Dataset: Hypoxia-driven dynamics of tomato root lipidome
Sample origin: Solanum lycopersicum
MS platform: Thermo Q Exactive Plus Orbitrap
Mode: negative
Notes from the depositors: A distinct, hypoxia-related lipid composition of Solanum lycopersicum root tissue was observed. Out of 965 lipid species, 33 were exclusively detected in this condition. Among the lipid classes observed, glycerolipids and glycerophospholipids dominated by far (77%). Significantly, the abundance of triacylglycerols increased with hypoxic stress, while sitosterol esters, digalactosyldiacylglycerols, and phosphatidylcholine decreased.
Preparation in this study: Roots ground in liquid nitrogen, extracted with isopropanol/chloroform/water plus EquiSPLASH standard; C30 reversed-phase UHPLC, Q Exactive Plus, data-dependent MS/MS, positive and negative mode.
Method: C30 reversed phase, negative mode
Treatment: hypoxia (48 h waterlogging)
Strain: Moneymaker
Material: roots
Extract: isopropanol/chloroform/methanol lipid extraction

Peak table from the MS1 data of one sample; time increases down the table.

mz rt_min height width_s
485.3486 6.77 4.0e5 25
679.3733 6.77 1.0e5 10
115.9610 6.77 1.0e5 14
204.9399 6.77 8.7e4 16
511.4730 6.77 7.5e4 6
353.1639 6.80 5.1e5 18
610.3907 6.80 5.1e5 10
130.9277 6.80 5.0e5 51
222.8778 6.80 3.7e5 11
371.1532 6.80 3.3e5 19
243.0517 6.80 3.0e5 18
220.8770 6.80 2.3e5 11
216.8791 6.80 2.3e5 11
115.9236 6.80 1.9e5 34
219.8782 6.80 1.9e5 18
383.2593 6.80 1.8e5 24
398.1614 6.80 1.7e5 21
221.8784 6.80 1.6e5 11
343.8524 6.80 1.4e5 26
643.1786 6.80 1.3e5 21
218.8774 6.80 1.3e5 11
160.8917 6.80 1.3e5 19
390.1276 6.80 1.2e5 18
433.1130 6.80 1.2e5 8
162.9302 6.80 1.2e5 8
187.8881 6.80 1.1e5 10
217.8535 6.80 1.0e5 158
431.1120 6.80 9.1e4 6
384.1611 6.80 7.2e4 21
132.9275 6.80 7.1e4 53
455.0834 6.80 6.9e4 16
537.1230 6.80 6.6e4 10
192.8897 6.80 6.6e4 21
137.8906 6.80 6.2e4 18
456.8329 6.80 6.2e4 16
342.8550 6.82 5.1e5 19
100.9245 6.82 4.9e5 30
301.2386 6.82 4.8e5 19
341.8574 6.82 3.6e5 26
158.9681 6.82 3.2e5 16
